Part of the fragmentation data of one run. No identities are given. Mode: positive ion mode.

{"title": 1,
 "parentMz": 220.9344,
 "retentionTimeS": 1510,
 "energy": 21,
 "mass_to_charge": [90.977, 220.935],
 "abundance": [100, 25]}

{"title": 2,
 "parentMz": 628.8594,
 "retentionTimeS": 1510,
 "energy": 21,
 "mass_to_charge": [95.867, 96.475, 158.965, 164.328],
 "abundance": [45, 50, 100, 48]}

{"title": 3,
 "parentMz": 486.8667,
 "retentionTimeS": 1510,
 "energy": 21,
 "mass_to_charge": [64.061, 180.233, 218.771, 221.798, 333.403, 350.891, 432.162, 477.672],
 "abundance": [75, 93, 73, 92, 82, 100, 85, 75]}

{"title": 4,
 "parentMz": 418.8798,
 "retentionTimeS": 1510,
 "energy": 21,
 "mass_to_charge": [66.062, 79.022, 162.061, 203.070, 284.750, 333.099, 418.878],
 "abundance": [65, 61, 65, 72, 65, 62, 100]}

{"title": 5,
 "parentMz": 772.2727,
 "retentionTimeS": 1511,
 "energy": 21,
 "mass_to_charge": [114.901, 182.879, 195.931, 330.035, 615.175, 772.275],
 "abundance": [35, 34, 35, 38, 33, 100]}

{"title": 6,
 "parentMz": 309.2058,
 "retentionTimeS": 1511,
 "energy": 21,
 "mass_to_charge": [62.080, 114.902, 120.869, 144.882, 154.947, 206.216, 309.205],
 "abundance": [54, 57, 65, 57, 58, 52, 100]}

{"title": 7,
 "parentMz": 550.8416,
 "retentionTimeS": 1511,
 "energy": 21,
 "mass_to_charge": [59.912, 80.948, 144.026, 242.140, 283.758, 304.193, 353.231, 452.548],
 "abundance": [72, 80, 81, 71, 83, 94, 72, 100]}

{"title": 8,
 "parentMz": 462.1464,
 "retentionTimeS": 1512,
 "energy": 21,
 "mass_to_charge": [89.931, 110.900, 289.881, 453.197],
 "abundance": [88, 91, 97, 100]}

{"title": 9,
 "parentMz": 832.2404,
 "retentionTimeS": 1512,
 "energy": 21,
 "mass_to_charge": [221.085, 225.041, 239.095, 281.052, 299.062, 355.069, 359.028, 415.037, 429.089, 832.240],
 "abundance": [10, 7, 9, 13, 16, 49, 7, 10, 11, 100]}

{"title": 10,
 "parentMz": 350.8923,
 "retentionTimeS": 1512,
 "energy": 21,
 "mass_to_charge": [54.338, 59.845, 73.344, 103.810, 121.486, 199.577, 228.994, 231.326, 236.878, 350.893],
 "abundance": [53, 62, 57, 54, 62, 51, 59, 59, 52, 100]}

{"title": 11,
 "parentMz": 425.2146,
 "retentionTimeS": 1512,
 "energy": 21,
 "mass_to_charge": [64.978, 123.897, 131.880, 154.826, 158.964, 203.086, 288.922, 342.776, 372.872, 425.214],
 "abundance": [16, 17, 17, 16, 86, 100, 16, 16, 15, 64]}

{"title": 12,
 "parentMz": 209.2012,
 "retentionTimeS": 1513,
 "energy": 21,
 "mass_to_charge": [136.025, 190.021, 209.201],
 "abundance": [2, 2, 100]}

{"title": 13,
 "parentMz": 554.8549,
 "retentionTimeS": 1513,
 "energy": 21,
 "mass_to_charge": [59.755, 80.278, 85.783, 90.284, 98.445, 125.898, 143.685, 224.625, 394.744, 446.230],
 "abundance": [77, 84, 100, 75, 75, 76, 76, 82, 82, 84]}

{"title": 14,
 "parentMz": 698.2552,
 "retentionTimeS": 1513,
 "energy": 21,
 "mass_to_charge": [102.100, 180.204, 286.864, 313.311, 374.838, 502.090],
 "abundance": [81, 87, 93, 100, 100, 92]}

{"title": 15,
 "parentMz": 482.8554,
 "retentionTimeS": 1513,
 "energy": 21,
 "mass_to_charge": [52.909, 57.013, 82.995, 206.214, 265.158, 268.146, 402.003, 432.052, 445.256],
 "abundance": [90, 100, 92, 94, 95, 99, 89, 90, 88]}

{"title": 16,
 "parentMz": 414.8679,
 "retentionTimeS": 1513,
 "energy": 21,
 "mass_to_charge": [102.022, 142.130, 148.986, 199.786, 237.204, 310.773, 318.017, 391.667],
 "abundance": [92, 79, 81, 83, 87, 88, 92, 100]}

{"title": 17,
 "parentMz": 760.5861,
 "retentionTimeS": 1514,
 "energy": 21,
 "mass_to_charge": [184.073, 281.050, 282.051, 299.063, 301.060, 355.069, 417.036, 431.085, 505.106, 760.583],
 "abundance": [100, 28, 31, 88, 33, 37, 35, 39, 30, 63]}

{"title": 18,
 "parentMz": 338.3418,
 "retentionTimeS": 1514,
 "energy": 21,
 "mass_to_charge": [55.637, 63.779, 64.249, 75.364, 77.267, 79.749, 223.311, 241.262, 261.418, 338.341],
 "abundance": [21, 19, 18, 19, 17, 18, 17, 17, 18, 100]}

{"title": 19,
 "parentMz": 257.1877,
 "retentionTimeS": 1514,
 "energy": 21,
 "mass_to_charge": [56.077, 70.980, 72.087, 112.915, 195.012, 203.085, 257.188],
 "abundance": [9, 8, 8, 10, 11, 61, 100]}

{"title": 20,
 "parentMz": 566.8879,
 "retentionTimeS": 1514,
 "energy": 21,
 "mass_to_charge": [61.104, 64.387, 65.335, 70.641, 75.870, 94.528, 120.263, 123.334, 203.085, 232.997],
 "abundance": [19, 16, 16, 18, 16, 18, 15, 18, 100, 15]}

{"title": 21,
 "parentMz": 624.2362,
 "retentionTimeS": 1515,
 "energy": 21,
 "mass_to_charge": [133.102, 160.885, 203.981, 221.084, 239.095, 261.178, 295.103, 298.750, 520.874, 624.234],
 "abundance": [24, 24, 25, 34, 32, 28, 37, 24, 24, 100]}

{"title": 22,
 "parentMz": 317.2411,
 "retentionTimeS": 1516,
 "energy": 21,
 "mass_to_charge": [53.050, 57.021, 102.128, 117.094, 129.894, 203.085],
 "abundance": [18, 16, 62, 19, 19, 100]}

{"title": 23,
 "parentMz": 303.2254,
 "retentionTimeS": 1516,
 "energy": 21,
 "mass_to_charge": [53.968, 96.009, 102.128, 122.075, 203.086, 215.021],
 "abundance": [17, 20, 54, 16, 100, 17]}

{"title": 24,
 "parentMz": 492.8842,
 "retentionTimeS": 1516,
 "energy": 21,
 "mass_to_charge": [102.128, 110.867, 158.964, 160.001, 183.920, 203.085, 231.874, 472.804, 483.802, 492.884],
 "abundance": [100, 18, 41, 15, 16, 77, 15, 17, 16, 21]}

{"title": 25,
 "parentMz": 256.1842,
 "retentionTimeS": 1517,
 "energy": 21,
 "mass_to_charge": [114.106, 125.108, 194.009, 203.085, 256.184],
 "abundance": [2, 2, 11, 12, 100]}

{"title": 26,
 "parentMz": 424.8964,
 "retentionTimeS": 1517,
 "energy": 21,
 "mass_to_charge": [158.964, 202.078, 288.923, 424.899],
 "abundance": [59, 100, 35, 35]}

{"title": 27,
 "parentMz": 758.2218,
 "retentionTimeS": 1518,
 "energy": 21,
 "mass_to_charge": [202.078, 239.095, 281.051, 299.061, 355.070, 359.028, 415.036, 429.088, 503.106, 758.221],
 "abundance": [12, 8, 15, 32, 11, 15, 14, 13, 15, 100]}

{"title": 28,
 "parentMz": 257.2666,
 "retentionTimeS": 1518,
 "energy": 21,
 "mass_to_charge": [64.049, 66.099, 125.879, 202.078, 232.775, 251.027, 257.267],
 "abundance": [6, 6, 6, 35, 9, 7, 100]}

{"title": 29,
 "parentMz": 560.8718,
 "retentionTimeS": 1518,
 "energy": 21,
 "mass_to_charge": [96.099, 158.964, 202.078, 229.782, 241.898, 257.179, 508.416, 546.551, 560.872],
 "abundance": [15, 24, 100, 15, 14, 15, 17, 15, 27]}

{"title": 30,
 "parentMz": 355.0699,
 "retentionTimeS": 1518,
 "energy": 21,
 "mass_to_charge": [73.047, 83.981, 86.073, 155.023, 197.092, 202.078, 229.275, 285.009, 355.070],
 "abundance": [15, 10, 10, 10, 10, 51, 11, 16, 100]}

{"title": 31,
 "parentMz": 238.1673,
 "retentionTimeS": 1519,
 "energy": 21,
 "mass_to_charge": [104.993, 131.086, 132.089, 164.799, 176.161, 202.078, 238.167],
 "abundance": [7, 20, 25, 7, 7, 38, 100]}

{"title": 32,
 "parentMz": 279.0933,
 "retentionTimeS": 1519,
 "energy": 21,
 "mass_to_charge": [72.972, 149.023, 167.034, 202.078, 203.082, 251.071, 279.093],
 "abundance": [10, 100, 16, 51, 12, 18, 79]}

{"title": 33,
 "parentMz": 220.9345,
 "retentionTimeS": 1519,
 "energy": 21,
 "mass_to_charge": [90.977, 139.150, 148.088, 202.078, 203.083],
 "abundance": [43, 14, 14, 100, 19]}

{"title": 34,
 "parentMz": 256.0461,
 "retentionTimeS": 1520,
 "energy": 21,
 "mass_to_charge": [165.011, 194.009, 256.046],
 "abundance": [7, 57, 100]}

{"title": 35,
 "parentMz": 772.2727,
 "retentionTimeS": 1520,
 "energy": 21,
 "mass_to_charge": [81.077, 162.993, 180.200, 212.828, 299.061, 302.961, 387.673, 656.032, 667.601, 772.276],
 "abundance": [61, 52, 58, 60, 59, 53, 59, 58, 69, 100]}

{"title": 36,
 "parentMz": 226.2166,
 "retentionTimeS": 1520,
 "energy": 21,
 "mass_to_charge": [52.041, 59.888, 64.091, 154.159, 158.964, 183.983, 226.215],
 "abundance": [13, 12, 12, 34, 17, 12, 100]}

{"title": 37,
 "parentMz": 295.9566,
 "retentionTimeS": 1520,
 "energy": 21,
 "mass_to_charge": [74.898, 85.089, 88.913, 89.867, 90.977, 125.107, 200.061, 207.186],
 "abundance": [11, 12, 14, 14, 29, 32, 14, 100]}

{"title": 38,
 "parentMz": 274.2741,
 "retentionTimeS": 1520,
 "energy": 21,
 "mass_to_charge": [51.709, 52.690, 53.013, 95.164, 131.584, 194.487, 241.569, 274.275],
 "abundance": [11, 13, 12, 13, 15, 12, 13, 100]}

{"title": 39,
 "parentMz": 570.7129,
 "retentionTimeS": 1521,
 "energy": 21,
 "mass_to_charge": [77.046, 78.073, 87.927, 111.092, 189.777, 518.720, 544.182],
 "abundance": [79, 83, 100, 73, 75, 98, 92]}

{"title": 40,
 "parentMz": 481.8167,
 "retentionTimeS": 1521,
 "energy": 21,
 "mass_to_charge": [56.883, 60.795, 110.725, 126.943, 146.002, 363.789],
 "abundance": [90, 88, 80, 83, 93, 100]}

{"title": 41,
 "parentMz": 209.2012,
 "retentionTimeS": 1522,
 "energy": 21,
 "mass_to_charge": [51.933, 53.005, 145.060, 149.023, 209.201],
 "abundance": [2, 2, 2, 4, 100]}

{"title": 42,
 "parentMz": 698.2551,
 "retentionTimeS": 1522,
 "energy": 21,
 "mass_to_charge": [221.085, 225.043, 232.980, 239.095, 295.104, 369.122, 385.357, 657.500, 698.254],
 "abundance": [34, 23, 16, 32, 32, 21, 16, 16, 100]}

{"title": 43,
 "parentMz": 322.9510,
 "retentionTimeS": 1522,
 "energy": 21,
 "mass_to_charge": [79.106, 100.866, 120.058, 128.947, 148.118, 224.251, 280.904, 281.913, 282.727, 287.020],
 "abundance": [88, 91, 91, 91, 91, 94, 88, 100, 87, 88]}

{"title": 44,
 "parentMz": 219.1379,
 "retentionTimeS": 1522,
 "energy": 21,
 "mass_to_charge": [70.009, 131.007, 219.138],
 "abundance": [23, 24, 100]}

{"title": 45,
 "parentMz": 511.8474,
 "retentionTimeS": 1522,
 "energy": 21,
 "mass_to_charge": [85.987, 88.890, 123.133, 165.998, 237.084, 247.202, 263.328, 290.220, 339.923, 460.928],
 "abundance": [100, 85, 91, 82, 94, 89, 88, 81, 98, 82]}

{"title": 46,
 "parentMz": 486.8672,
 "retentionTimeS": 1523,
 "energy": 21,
 "mass_to_charge": [128.134, 196.871, 203.085, 262.176, 336.850, 360.233, 459.320, 478.873, 486.869],
 "abundance": [15, 14, 100, 18, 15, 18, 16, 17, 21]}

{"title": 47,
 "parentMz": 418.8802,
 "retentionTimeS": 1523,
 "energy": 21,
 "mass_to_charge": [90.977, 90.980, 177.202, 203.085, 215.095, 242.052],
 "abundance": [19, 18, 20, 100, 20, 17]}

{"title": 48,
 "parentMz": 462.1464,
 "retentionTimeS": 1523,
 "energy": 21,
 "mass_to_charge": [87.942, 189.160, 203.086, 226.216, 388.157, 397.405],
 "abundance": [18, 18, 100, 20, 20, 18]}

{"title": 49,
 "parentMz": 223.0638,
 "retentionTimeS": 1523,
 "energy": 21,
 "mass_to_charge": [54.989, 59.940, 86.097, 132.025, 149.024, 203.086, 223.064],
 "abundance": [11, 11, 13, 12, 13, 80, 100]}

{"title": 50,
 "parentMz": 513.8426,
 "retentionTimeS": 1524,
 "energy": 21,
 "mass_to_charge": [80.904, 200.080, 229.908, 373.145],
 "abundance": [82, 86, 100, 98]}

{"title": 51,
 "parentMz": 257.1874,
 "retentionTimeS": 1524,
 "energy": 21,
 "mass_to_charge": [97.967, 107.863, 203.086, 257.187],
 "abundance": [10, 11, 62, 100]}

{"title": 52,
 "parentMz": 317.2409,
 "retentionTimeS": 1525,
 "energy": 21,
 "mass_to_charge": [55.705, 82.245, 85.427, 94.182, 102.128, 103.638, 104.447, 119.462, 167.279],
 "abundance": [41, 42, 42, 39, 100, 43, 42, 39, 35]}

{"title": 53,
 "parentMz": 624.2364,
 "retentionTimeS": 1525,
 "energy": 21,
 "mass_to_charge": [159.952, 179.797, 221.085, 295.104, 369.124, 457.983, 607.211, 624.236],
 "abundance": [27, 25, 34, 65, 42, 32, 28, 100]}

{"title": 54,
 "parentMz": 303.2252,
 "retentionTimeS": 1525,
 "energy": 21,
 "mass_to_charge": [78.998, 102.128, 203.086, 229.173],
 "abundance": [18, 59, 100, 20]}

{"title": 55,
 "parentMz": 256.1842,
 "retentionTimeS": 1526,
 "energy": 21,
 "mass_to_charge": [64.990, 103.954, 120.840, 169.110, 194.010, 211.186, 215.191, 256.184],
 "abundance": [1, 2, 2, 1, 11, 1, 1, 100]}

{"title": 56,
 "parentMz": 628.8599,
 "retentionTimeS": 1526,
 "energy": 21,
 "mass_to_charge": [81.906, 91.039, 162.196, 203.085, 222.892, 423.104, 455.342, 492.885],
 "abundance": [20, 20, 18, 100, 18, 20, 18, 25]}

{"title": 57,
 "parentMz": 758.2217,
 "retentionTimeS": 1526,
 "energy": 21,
 "mass_to_charge": [239.095, 281.051, 299.062, 341.018, 355.070, 359.028, 415.037, 429.089, 503.107, 758.221],
 "abundance": [8, 13, 36, 7, 16, 14, 13, 16, 11, 100]}

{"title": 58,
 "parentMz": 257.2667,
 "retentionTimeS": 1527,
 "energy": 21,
 "mass_to_charge": [55.910, 61.987, 77.071, 84.960, 90.986, 128.081, 146.108, 195.013, 203.085, 257.267],
 "abundance": [6, 7, 5, 6, 7, 6, 7, 7, 40, 100]}

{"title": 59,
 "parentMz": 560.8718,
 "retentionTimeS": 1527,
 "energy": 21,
 "mass_to_charge": [158.964, 224.183, 231.256, 274.936, 288.922, 377.151, 549.316],
 "abundance": [93, 73, 70, 100, 92, 81, 83]}

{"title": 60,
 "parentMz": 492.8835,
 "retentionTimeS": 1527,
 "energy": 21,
 "mass_to_charge": [102.128, 158.964, 190.067, 367.116, 444.445, 492.884],
 "abundance": [90, 100, 23, 19, 19, 44]}

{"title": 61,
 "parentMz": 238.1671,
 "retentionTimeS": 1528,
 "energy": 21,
 "mass_to_charge": [80.038, 131.085, 132.089, 229.783, 238.167],
 "abundance": [5, 17, 16, 5, 100]}

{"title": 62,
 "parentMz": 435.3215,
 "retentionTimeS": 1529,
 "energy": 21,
 "mass_to_charge": [61.001, 86.108, 119.154, 202.004, 203.086, 215.789, 278.877, 327.122],
 "abundance": [17, 20, 17, 16, 100, 16, 18, 19]}

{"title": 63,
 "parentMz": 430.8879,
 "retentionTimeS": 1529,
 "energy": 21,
 "mass_to_charge": [50.028, 60.998, 98.984, 153.878, 158.864, 158.964, 203.085, 264.135, 265.760, 360.690],
 "abundance": [23, 21, 26, 19, 21, 87, 100, 23, 20, 22]}

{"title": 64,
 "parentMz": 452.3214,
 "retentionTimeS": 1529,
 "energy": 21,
 "mass_to_charge": [145.122, 164.172, 229.030, 245.822, 355.351],
 "abundance": [78, 90, 100, 80, 82]}

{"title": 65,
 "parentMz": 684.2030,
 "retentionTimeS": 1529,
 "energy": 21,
 "mass_to_charge": [149.045, 221.084, 225.043, 281.052, 341.018, 355.070, 359.027, 400.983, 429.089, 684.202],
 "abundance": [8, 6, 9, 5, 10, 23, 25, 5, 43, 100]}

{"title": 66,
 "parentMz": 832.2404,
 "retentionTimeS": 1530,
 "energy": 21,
 "mass_to_charge": [149.045, 221.084, 239.094, 281.050, 299.062, 355.070, 359.029, 415.036, 429.089, 832.241],
 "abundance": [8, 11, 10, 10, 18, 64, 8, 16, 10, 100]}

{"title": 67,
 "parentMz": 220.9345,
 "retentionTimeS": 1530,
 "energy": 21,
 "mass_to_charge": [60.917, 90.977, 166.024, 202.078, 205.157, 218.786],
 "abundance": [16, 80, 15, 100, 19, 18]}

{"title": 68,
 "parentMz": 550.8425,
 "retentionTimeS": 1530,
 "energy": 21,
 "mass_to_charge": [61.935, 80.948, 86.906, 131.161, 181.198, 202.078, 334.259, 380.731, 466.793],
 "abundance": [15, 20, 17, 17, 16, 100, 16, 17, 16]}

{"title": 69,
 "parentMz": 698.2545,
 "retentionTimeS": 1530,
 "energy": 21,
 "mass_to_charge": [79.999, 92.106, 202.078, 221.084, 225.043, 239.095, 295.103, 299.061, 369.123, 698.254],
 "abundance": [23, 22, 90, 87, 24, 29, 51, 42, 25, 100]}

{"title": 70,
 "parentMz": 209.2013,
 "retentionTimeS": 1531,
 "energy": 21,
 "mass_to_charge": [51.906, 68.058, 202.078, 203.084, 209.201],
 "abundance": [2, 2, 16, 2, 100]}

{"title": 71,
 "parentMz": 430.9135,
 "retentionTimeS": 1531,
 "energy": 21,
 "mass_to_charge": [54.057, 81.985, 158.964, 185.218, 202.077, 203.086, 320.919],
 "abundance": [18, 17, 48, 19, 100, 19, 24]}

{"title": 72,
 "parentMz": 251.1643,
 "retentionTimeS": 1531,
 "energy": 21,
 "mass_to_charge": [83.975, 97.871, 186.025, 202.078, 251.164],
 "abundance": [12, 11, 13, 69, 100]}

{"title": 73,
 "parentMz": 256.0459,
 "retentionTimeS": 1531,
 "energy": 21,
 "mass_to_charge": [62.998, 114.018, 194.009, 202.078, 203.086, 212.989, 256.046],
 "abundance": [7, 8, 76, 44, 8, 7, 100]}

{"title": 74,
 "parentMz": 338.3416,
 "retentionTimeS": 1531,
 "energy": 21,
 "mass_to_charge": [53.005, 76.073, 136.919, 196.795, 202.078, 338.342],
 "abundance": [12, 12, 11, 12, 100, 74]}

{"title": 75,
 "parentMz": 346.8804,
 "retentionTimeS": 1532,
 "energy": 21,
 "mass_to_charge": [62.973, 80.948, 100.089, 153.821, 202.078, 203.085, 346.880],
 "abundance": [21, 51, 23, 23, 100, 32, 36]}

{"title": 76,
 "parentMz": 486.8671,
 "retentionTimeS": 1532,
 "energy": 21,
 "mass_to_charge": [73.955, 83.114, 202.078, 290.246, 366.086, 486.869],
 "abundance": [17, 17, 100, 17, 18, 21]}

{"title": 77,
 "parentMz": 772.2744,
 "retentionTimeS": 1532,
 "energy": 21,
 "mass_to_charge": [197.822, 202.078, 203.085, 222.207, 295.104, 436.966, 465.281, 566.311, 723.379, 741.879],
 "abundance": [20, 100, 21, 21, 19, 23, 23, 20, 23, 21]}

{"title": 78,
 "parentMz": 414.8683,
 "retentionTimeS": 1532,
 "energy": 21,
 "mass_to_charge": [80.948, 119.085, 172.957, 202.078, 203.082],
 "abundance": [28, 21, 18, 100, 20]}

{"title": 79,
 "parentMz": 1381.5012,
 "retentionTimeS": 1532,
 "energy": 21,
 "mass_to_charge": [148.824, 315.829, 317.025, 1024.865, 1358.769],
 "abundance": [67, 97, 69, 74, 100]}

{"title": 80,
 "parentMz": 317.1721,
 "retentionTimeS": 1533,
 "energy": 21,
 "mass_to_charge": [88.105, 102.128, 155.935, 203.086, 295.893, 317.172],
 "abundance": [14, 48, 12, 100, 13, 29]}

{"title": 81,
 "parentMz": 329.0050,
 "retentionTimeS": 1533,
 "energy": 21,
 "mass_to_charge": [56.084, 62.918, 82.050, 113.954, 158.823, 203.085, 265.235],
 "abundance": [13, 15, 13, 13, 12, 100, 13]}

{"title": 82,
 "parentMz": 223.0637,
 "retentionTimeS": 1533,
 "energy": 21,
 "mass_to_charge": [149.023, 203.086, 223.064],
 "abundance": [23, 100, 63]}

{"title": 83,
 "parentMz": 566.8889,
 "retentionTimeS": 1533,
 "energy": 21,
 "mass_to_charge": [70.086, 144.110, 168.180, 183.819, 206.131, 321.115, 350.778, 350.856, 479.853],
 "abundance": [100, 83, 95, 81, 91, 82, 83, 80, 81]}

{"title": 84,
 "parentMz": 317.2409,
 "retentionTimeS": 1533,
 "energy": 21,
 "mass_to_charge": [65.057, 102.128, 135.923, 140.006, 203.085, 220.269],
 "abundance": [14, 66, 16, 16, 100, 16]}

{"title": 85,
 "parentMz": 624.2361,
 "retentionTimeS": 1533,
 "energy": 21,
 "mass_to_charge": [93.900, 142.043, 221.085, 295.104, 369.122, 491.353, 506.936, 556.189, 573.441, 624.235],
 "abundance": [20, 20, 56, 33, 33, 22, 20, 23, 21, 100]}

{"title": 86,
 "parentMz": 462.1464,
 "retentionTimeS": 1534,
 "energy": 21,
 "mass_to_charge": [70.980, 92.076, 315.706, 315.898, 395.377, 425.740],
 "abundance": [82, 88, 86, 100, 88, 89]}

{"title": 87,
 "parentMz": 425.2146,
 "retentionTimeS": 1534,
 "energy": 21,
 "mass_to_charge": [103.972, 158.964, 203.085, 293.142, 422.702, 425.214],
 "abundance": [13, 49, 100, 11, 13, 48]}

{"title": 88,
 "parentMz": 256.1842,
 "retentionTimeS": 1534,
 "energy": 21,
 "mass_to_charge": [140.000, 156.109, 194.009, 209.053, 256.184],
 "abundance": [2, 2, 13, 2, 100]}

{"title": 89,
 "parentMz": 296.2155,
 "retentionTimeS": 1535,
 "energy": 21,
 "mass_to_charge": [90.977, 125.107, 203.085, 207.185, 290.363, 296.216],
 "abundance": [8, 15, 44, 38, 6, 100]}

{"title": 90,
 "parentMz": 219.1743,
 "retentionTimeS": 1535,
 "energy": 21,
 "mass_to_charge": [52.072, 53.921, 85.957, 103.847, 104.872, 203.085, 219.174],
 "abundance": [6, 6, 6, 7, 6, 36, 100]}

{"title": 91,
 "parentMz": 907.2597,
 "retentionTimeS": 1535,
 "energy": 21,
 "mass_to_charge": [203.086, 329.242, 355.068, 358.859, 375.688, 382.002, 464.955, 471.722, 507.486, 658.829],
 "abundance": [100, 13, 15, 14, 13, 15, 16, 15, 13, 15]}

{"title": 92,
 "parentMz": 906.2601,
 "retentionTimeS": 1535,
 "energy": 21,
 "mass_to_charge": [143.955, 203.085, 243.224, 281.050, 355.069, 429.089, 814.861, 906.261],
 "abundance": [19, 100, 18, 23, 29, 39, 18, 88]}

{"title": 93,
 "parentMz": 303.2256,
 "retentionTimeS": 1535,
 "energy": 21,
 "mass_to_charge": [50.919, 102.128, 211.194, 266.104],
 "abundance": [37, 100, 33, 33]}

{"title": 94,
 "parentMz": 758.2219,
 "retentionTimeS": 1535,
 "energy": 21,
 "mass_to_charge": [149.045, 239.095, 281.051, 299.062, 355.070, 359.029, 415.036, 429.089, 503.107, 758.221],
 "abundance": [9, 5, 15, 28, 16, 16, 14, 12, 10, 100]}

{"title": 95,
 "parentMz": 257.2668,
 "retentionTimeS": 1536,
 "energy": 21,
 "mass_to_charge": [90.125, 165.129, 203.085, 243.134, 257.267],
 "abundance": [7, 8, 49, 7, 100]}

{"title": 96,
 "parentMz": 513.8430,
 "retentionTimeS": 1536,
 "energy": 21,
 "mass_to_charge": [88.082, 91.120, 127.975, 143.886, 146.915, 197.200, 203.086],
 "abundance": [14, 13, 15, 15, 14, 17, 100]}

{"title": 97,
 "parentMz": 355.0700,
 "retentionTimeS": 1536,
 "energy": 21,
 "mass_to_charge": [111.963, 203.085, 205.847, 285.009, 355.070],
 "abundance": [10, 49, 8, 12, 100]}

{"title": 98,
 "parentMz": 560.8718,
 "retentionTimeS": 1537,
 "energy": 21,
 "mass_to_charge": [68.133, 75.705, 84.019, 99.689, 107.259, 112.797, 169.490, 191.292, 254.651, 288.922],
 "abundance": [84, 82, 84, 72, 83, 72, 75, 79, 89, 100]}

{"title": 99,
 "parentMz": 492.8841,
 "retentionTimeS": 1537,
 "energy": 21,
 "mass_to_charge": [102.128, 119.867, 127.152, 138.976, 158.964, 245.038, 331.022, 486.789, 492.884],
 "abundance": [100, 16, 18, 15, 36, 18, 17, 17, 30]}

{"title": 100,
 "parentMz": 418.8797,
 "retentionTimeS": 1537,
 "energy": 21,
 "mass_to_charge": [57.789, 63.116, 71.085, 73.231, 86.727, 99.337, 100.965, 105.481, 163.518, 203.086],
 "abundance": [15, 16, 16, 16, 16, 17, 14, 15, 16, 100]}

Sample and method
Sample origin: Homo sapiens; human cytomegalovirus
Acquired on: Thermo Orbitrap Exploris 240
Preparation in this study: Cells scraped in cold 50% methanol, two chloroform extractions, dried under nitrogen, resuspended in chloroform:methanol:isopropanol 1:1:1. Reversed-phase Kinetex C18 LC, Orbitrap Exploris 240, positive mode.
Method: positive mode, reversed phase C18
Treatment: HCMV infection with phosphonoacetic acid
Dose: 100 ug/mL
Time: 72 hours post infection
Material: cultured primary fibroblast cells
Strain: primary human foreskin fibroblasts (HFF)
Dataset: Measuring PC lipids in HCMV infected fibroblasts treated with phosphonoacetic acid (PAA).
